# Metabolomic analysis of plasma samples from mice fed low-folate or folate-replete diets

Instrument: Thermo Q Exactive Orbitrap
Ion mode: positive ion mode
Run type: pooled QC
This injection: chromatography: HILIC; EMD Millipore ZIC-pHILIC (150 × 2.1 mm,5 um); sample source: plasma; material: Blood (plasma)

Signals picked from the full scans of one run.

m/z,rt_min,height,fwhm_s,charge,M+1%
743.841,7.89,6.9e5,9,-,-
970.030,7.89,6.5e5,15,-,-
871.927,7.89,6.4e5,7,-,-
782.831,7.89,6.1e5,12,-,-
875.529,7.89,5.3e5,6,-,-
706.894,7.89,4.3e5,12,-,-
963.692,7.89,4.1e5,13,-,-
969.918,7.89,3.1e5,18,-,-
405.199,7.89,2.1e5,7,-,-
871.725,7.91,1.1e6,8,-,-
708.085,7.91,6.4e5,12,-,-
966.914,7.91,5.2e5,12,-,-
162.100,7.91,4.7e5,9,-,-
794.300,7.91,4.5e5,13,-,-
291.118,7.91,3.5e5,19,-,-
929.361,7.91,2.6e5,9,-,-
186.124,7.91,2.4e5,31,-,-
875.131,7.93,8.4e5,21,-,-
144.066,7.93,7.4e5,14,-,-
676.310,7.93,6.4e5,13,-,-
972.254,7.93,4.9e5,15,-,-
102.091,7.93,2.7e5,8,-,-
90.055,7.93,1.8e5,12,-,-
743.541,7.95,8.8e5,18,-,-
873.929,7.95,6.4e5,32,1,68
971.473,7.95,3.3e5,5,-,-
783.043,7.95,2.8e5,9,-,-
676.219,7.97,1.2e6,17,-,-
782.887,7.97,6.4e5,11,-,-
826.212,7.97,6.4e5,5,-,-
825.987,7.97,4.5e5,6,3,145
969.472,7.97,3.1e5,14,-,-
875.730,7.97,2.6e5,10,-,-
676.353,7.99,5.7e5,12,-,-
826.379,7.99,5.5e5,6,-,-
162.124,7.99,5.1e5,13,-,-
794.392,7.99,4.9e5,10,-,-
794.025,7.99,4.0e5,11,-,-
362.138,7.99,3.4e5,25,-,-
963.803,7.99,3.3e5,20,-,-
